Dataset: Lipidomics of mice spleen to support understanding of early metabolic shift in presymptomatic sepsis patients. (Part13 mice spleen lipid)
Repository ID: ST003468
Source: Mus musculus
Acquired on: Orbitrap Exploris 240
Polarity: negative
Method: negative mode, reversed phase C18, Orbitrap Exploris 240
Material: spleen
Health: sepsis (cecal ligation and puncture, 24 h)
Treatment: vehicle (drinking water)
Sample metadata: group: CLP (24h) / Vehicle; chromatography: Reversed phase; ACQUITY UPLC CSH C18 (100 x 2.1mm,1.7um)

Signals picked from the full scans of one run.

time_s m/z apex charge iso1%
844 261.892 1.5e5 - -
844 502.138 1.1e5 - -
844 846.659 1.1e5 1 64
844 1205.262 3.9e5 1 108
844 205.840 1.7e5 - -
844 1243.236 1.2e5 - -
845 221.842 1.3e5 - -
845 263.889 1.0e5 - -
846 720.371 4.7e5 1 34
846 756.591 2.3e5 1 46
846 207.837 1.6e5 - -
846 710.630 1.2e5 1 43
846 668.575 2.0e5 1 57
846 695.594 1.7e5 - -
846 210.950 1.5e5 - -
846 1270.071 1.5e5 1 90
846 493.242 1.3e5 1 31
846 341.049 1.1e5 - -
846 1268.072 1.0e5 1 89
847 678.604 4.7e5 1 49
847 692.620 2.9e5 1 56
847 1180.205 1.9e5 1 76
847 299.002 1.3e5 - -
848 1153.190 5.8e5 1 76
848 1229.204 5.0e5 1 108
848 1151.195 3.8e5 1 114
848 1139.242 3.5e5 1 92
848 1099.198 3.4e5 - -
848 652.589 2.2e5 1 43
848 1214.128 2.0e5 1 85
848 1185.178 1.7e5 1 106
848 1204.099 1.6e5 1 99
848 1140.109 1.6e5 1 71
848 1326.186 1.0e5 - -
848 935.111 1.0e5 1 79
848 1150.137 4.8e5 1 51
848 1148.144 2.9e5 1 101
848 1371.171 1.7e5 - -
848 1421.177 1.6e5 1 107
849 832.645 4.8e5 1 47
849 910.659 3.9e5 1 51
849 859.661 1.6e5 - -
849 978.647 1.1e5 - -
850 1319.258 2.9e5 1 97
850 1241.236 2.5e5 1 95
850 219.845 2.2e5 - -
850 995.077 1.5e5 - -
850 1361.207 1.4e5 - -
850 997.076 1.2e5 - -
850 522.083 1.2e5 - -
850 1313.204 1.1e5 - -
850 1284.196 1.0e5 - -
850 1259.175 1.0e5 - -
850 1243.238 3.8e5 1 73
850 1286.194 1.1e5 1 84
850 1344.164 1.1e5 - -
851 521.083 2.0e5 - -
851 888.669 1.9e5 1 59
851 1144.209 1.2e5 - -
852 1400.184 7.9e5 1 111
852 1266.229 3.4e5 1 116
852 1425.179 2.8e5 1 51
852 1147.095 2.4e5 1 69
852 1408.184 1.9e5 - -
852 1269.230 1.9e5 - -
852 1145.096 1.6e5 - -
852 1018.741 1.5e5 - -
852 1438.166 1.3e5 - -
852 1451.209 1.2e5 1 128
852 1191.232 4.6e5 1 60
852 1423.241 3.9e5 1 71
852 298.047 2.7e5 - -
852 789.145 2.4e5 - -
852 1146.096 1.9e5 - -
852 951.233 1.7e5 1 85
852 203.074 1.6e5 - -
852 421.226 1.4e5 - -
852 1449.211 1.3e5 - -
852 1102.192 1.2e5 - -
852 1011.129 1.1e5 - -
853 1348.325 8.0e5 1 89
853 240.058 6.5e5 1 14
853 203.087 5.8e5 - -
853 241.057 5.7e5 - -
853 1026.251 5.1e5 1 85
853 1347.323 5.0e5 - -
853 678.604 4.1e5 1 53
853 1025.250 3.8e5 - -
853 1055.244 3.4e5 1 76
853 310.931 3.4e5 - -
853 1101.269 3.1e5 1 62
853 968.193 2.8e5 - -
853 1322.536 2.7e5 - -
853 1099.272 2.5e5 1 91
853 1129.263 2.3e5 1 85
853 790.144 2.2e5 - -
853 299.044 1.9e5 - -
853 1439.169 1.9e5 1 77
853 875.145 1.9e5 - -
853 1433.322 1.8e5 1 65
853 201.071 1.5e5 - -
853 1057.635 1.3e5 1 93
853 1376.246 1.2e5 - -
853 1442.277 1.2e5 1 76
853 1355.300 1.0e5 1 90
854 1420.245 5.0e5 1 122
854 1268.228 3.0e5 - -
854 1407.184 2.8e5 - -
854 1334.304 2.8e5 1 121
854 995.665 2.8e5 1 72
854 849.662 2.5e5 1 57
854 1460.202 2.4e5 1 83
854 461.116 2.4e5 - -
854 445.085 2.3e5 1 35
854 1435.315 2.1e5 1 82
854 1063.653 2.1e5 1 59
854 914.685 1.3e5 - -
854 989.648 1.2e5 - -
854 609.557 1.5e5 1 54
854 876.680 1.4e5 - -
854 1472.228 1.2e5 - -
855 917.649 1.4e5 - -
855 593.122 1.1e5 - -
856 1307.185 6.3e5 1 117
856 685.543 6.3e5 1 42
856 249.978 4.2e5 - -
856 766.401 3.0e5 1 47
856 756.372 3.0e5 1 48
856 221.025 2.8e5 - -
856 757.505 2.3e5 1 56
856 1429.114 1.8e5 1 92
856 210.950 1.7e5 - -
856 684.547 1.6e5 - -
856 299.002 1.5e5 - -
856 753.531 1.3e5 - -
856 1445.243 1.3e5 1 73
856 239.949 1.2e5 - -
857 1363.210 4.5e5 - -
857 1353.192 3.6e5 1 118
857 893.155 2.4e5 - -
857 219.845 2.3e5 - -
857 894.156 2.3e5 1 84
857 1253.214 2.0e5 1 44
857 1366.211 1.4e5 - -
857 256.955 1.4e5 - -
857 1416.149 1.3e5 1 78
857 1145.204 1.2e5 1 79
857 1326.196 1.1e5 1 111
858 1265.228 3.4e5 - -
858 1283.196 1.7e5 - -
858 969.191 1.7e5 1 44
858 1143.207 1.4e5 - -
858 938.685 1.2e5 1 78
858 1257.287 8.3e5 1 109
859 1266.174 5.5e5 1 115
859 1276.213 3.7e5 1 114
859 1258.151 3.0e5 1 81
859 1256.151 1.6e5 1 99
860 1309.274 1.0e5 1 56
861 205.840 1.5e5 - -
861 1343.160 1.3e5 - -
861 215.868 1.1e5 - -
862 1346.161 2.1e5 1 83
862 1344.162 1.8e5 - -
862 763.582 1.5e5 - -
862 207.837 1.5e5 - -
862 263.889 1.5e5 - -
862 221.842 1.4e5 - -
863 771.479 6.7e5 1 46
863 781.508 6.1e5 1 52
863 791.536 3.4e5 1 50
863 1370.160 2.3e5 - -
863 762.580 1.7e5 - -
863 1330.211 1.7e5 1 132
863 1267.229 1.3e5 - -
863 646.613 1.3e5 1 64
863 1413.154 1.2e5 1 102
863 718.616 1.1e5 1 54
863 806.596 4.2e5 1 53
863 1397.235 2.3e5 1 130
863 1426.173 1.7e5 - -
863 493.242 1.7e5 - -
864 656.575 7.7e5 1 42
864 734.591 4.9e5 1 49
864 1421.176 3.5e5 1 125
864 679.582 1.8e5 - -
864 261.892 1.6e5 - -
864 502.138 1.4e5 1 29
864 1348.157 1.3e5 1 56
864 941.662 1.1e5 - -
864 1306.218 1.0e5 - -
865 873.677 4.8e5 1 68
865 992.661 3.1e5 1 59
865 1345.161 2.4e5 - -
865 1371.168 2.3e5 1 82
865 1313.199 1.8e5 - -
865 914.640 1.4e5 1 56
865 1366.188 1.2e5 - -
865 955.606 1.0e5 1 61
865 1301.244 2.1e5 1 124
866 1187.252 4.3e5 - -
866 1225.227 1.7e5 1 96
866 1223.225 1.1e5 1 106
867 1189.247 7.2e5 1 68
867 1474.206 6.0e5 - -
867 1098.202 5.3e5 1 93
867 1188.251 5.2e5 - -
867 1480.200 4.8e5 - -
867 1097.200 4.6e5 - -
867 966.195 3.1e5 1 87
867 446.905 2.3e5 - -
867 1266.232 1.2e5 - -
867 1463.332 8.2e5 1 140
867 387.097 5.4e5 1 31
867 240.059 5.4e5 - -
867 241.056 4.9e5 - -
867 1421.345 4.3e5 1 108
867 1252.217 4.0e5 - -
867 203.087 3.5e5 - -
867 1099.273 3.4e5 1 107
867 965.194 3.1e5 - -
867 1494.264 2.6e5 1 101
867 1408.324 2.1e5 1 129
867 298.047 2.1e5 - -
867 1173.290 2.0e5 1 87
867 1457.204 1.8e5 - -
867 300.902 1.4e5 - -
867 1163.164 1.4e5 - -
867 876.145 1.3e5 - -
867 1026.253 1.2e5 1 65
867 572.852 1.0e5 - -
868 242.943 5.5e5 - -
868 1235.256 4.7e5 1 63
868 378.918 4.1e5 - -
868 1233.257 3.2e5 1 117
868 1458.204 2.7e5 - -
868 1368.152 2.7e5 1 105
868 1340.263 2.1e5 1 77
868 226.966 2.1e5 - -
868 1298.221 1.8e5 - -
868 368.889 1.4e5 - -
868 299.044 1.3e5 - -
868 203.074 1.1e5 - -
869 1484.235 5.5e5 1 124
869 1481.202 3.0e5 1 49
869 1475.208 7.6e5 - -
873 1361.209 4.5e5 1 103
873 207.837 1.4e5 - -
873 1382.110 1.1e5 1 127
873 1283.194 2.5e5 1 120
873 1367.172 1.4e5 - -
874 684.607 4.0e5 1 51
874 1312.203 3.3e5 1 71
874 711.625 3.0e5 1 37
874 762.623 1.4e5 1 56
874 205.840 1.4e5 - -
874 261.892 1.2e5 - -
875 1233.256 4.6e5 1 107
875 1117.212 1.1e5 - -
876 1331.306 5.6e5 1 110
876 1340.191 4.9e5 1 109
876 1352.230 4.0e5 1 69
876 1332.172 3.2e5 1 88
876 1350.232 2.5e5 1 112
876 668.620 1.4e5 - -
877 748.402 2.0e5 1 35
877 1330.172 1.9e5 1 94
877 1301.244 2.3e5 1 123
877 1225.226 2.1e5 1 81
877 1223.227 1.5e5 1 111
877 1025.162 1.5e5 1 102
878 1100.200 2.0e5 - -
878 221.842 1.3e5 - -
878 1306.208 1.2e5 - -
879 697.610 1.4e5 1 51
880 680.620 7.8e5 1 40
880 670.591 2.6e5 1 42
881 297.047 6.3e5 1 21
881 1294.224 5.9e5 1 103
881 1293.225 4.2e5 - -
881 240.059 4.0e5 - -
881 241.056 2.6e5 - -
881 514.893 2.2e5 - -
881 1482.343 2.0e5 1 129
881 582.880 1.4e5 - -
881 644.850 1.1e5 - -
881 951.234 1.1e5 1 83
881 965.195 1.1e5 - -
881 203.074 1.0e5 - -
881 504.864 1.0e5 - -
881 225.025 5.8e5 - -
881 1397.237 5.1e5 1 135
881 1173.288 2.9e5 1 105
881 203.087 2.9e5 - -
881 387.097 1.5e5 - -
881 1471.609 1.2e5 - -
881 650.867 1.2e5 - -
882 1217.134 5.3e5 1 120
882 1222.131 2.0e5 1 36
882 890.685 1.3e5 1 47
882 436.877 1.0e5 - -
882 743.139 3.6e5 1 69
884 1451.262 1.1e5 - -
884 1298.172 1.5e5 1 110
884 1453.262 1.3e5 1 82
885 1342.267 1.6e5 - -
885 1288.279 1.4e5 1 73
886 1253.216 1.8e5 1 50
886 493.242 1.4e5 1 27
886 205.840 1.4e5 - -
886 263.889 1.2e5 - -
886 1435.212 1.1e5 1 93
886 1401.234 4.5e5 1 59
886 713.575 4.1e5 1 55
886 219.845 2.1e5 - -
886 794.432 2.0e5 1 47
886 261.892 1.7e5 - -
886 781.562 1.7e5 1 45
886 299.002 1.5e5 - -
886 221.842 1.4e5 - -
886 712.578 1.0e5 - -
886 785.536 1.0e5 1 59
887 784.403 3.2e5 1 40
887 1459.204 2.7e5 - -
887 1236.256 2.5e5 1 64
887 1277.100 1.4e5 1 94
887 502.138 1.3e5 1 27
887 788.399 1.0e5 1 49
888 1439.194 1.5e5 - -
888 215.868 1.2e5 - -
888 1175.287 1.5e5 1 63
888 207.837 1.3e5 - -
888 1173.289 1.2e5 1 104
888 341.049 1.1e5 - -
890 1098.202 3.4e5 1 101
890 1301.244 3.2e5 1 105
890 1225.226 2.4e5 1 89
890 1223.228 1.8e5 1 102
890 1254.237 1.0e5 1 54
890 1187.251 7.8e5 - -
890 1416.221 6.1e5 1 97
890 1405.326 3.4e5 1 119
890 1426.250 3.2e5 1 76
890 1414.224 3.2e5 1 130
890 1097.201 2.8e5 - -
890 1406.193 2.3e5 1 101
890 1424.250 1.7e5 1 136
890 1405.199 1.3e5 - -
891 1311.205 2.3e5 - -
891 1085.128 1.7e5 1 102
891 678.640 1.2e5 1 38
892 1443.187 1.3e5 1 59
892 1440.193 1.7e5 1 119
892 1253.223 1.7e5 - -
892 1367.144 1.3e5 - -
892 1371.149 1.0e5 1 59
893 313.078 6.7e5 1 23
893 297.047 4.8e5 - -
893 224.027 4.2e5 1 9
893 225.025 3.8e5 - -
893 1027.160 1.4e5 - -
893 240.059 1.1e5 - -
894 1337.268 3.8e5 1 119
894 1249.306 1.2e5 1 45
894 684.606 5.7e5 1 45
895 711.626 3.4e5 1 46
895 762.622 1.4e5 1 51
897 1452.264 1.1e5 1 107
898 261.892 1.5e5 - -
898 205.840 1.3e5 - -
898 1173.289 1.1e5 - -
898 1099.200 2.0e5 1 66
898 207.837 1.3e5 - -
898 502.138 1.1e5 1 30
898 1241.277 1.0e5 1 121
899 219.845 2.0e5 - -
899 1097.201 1.9e5 - -
899 1304.242 1.3e5 1 71
900 1372.195 1.4e5 - -
900 221.842 1.1e5 - -
902 215.868 1.1e5 - -
904 696.651 1.2e5 1 47
904 239.060 5.8e5 - -
904 313.078 4.1e5 1 22
904 224.027 2.9e5 - -
904 297.047 2.7e5 - -
904 743.139 2.6e5 1 61
904 225.025 2.3e5 - -
904 1278.302 1.2e5 1 103
904 776.433 1.1e5 1 37
910 1471.961 3.0e5 1 89
910 207.837 1.4e5 - -
911 1421.949 4.2e5 1 85
911 1443.931 1.3e5 1 83
912 219.845 2.2e5 - -
912 261.892 1.8e5 - -
912 221.842 1.4e5 - -
912 205.840 1.4e5 - -
912 502.138 1.3e5 1 29
912 263.889 1.2e5 - -
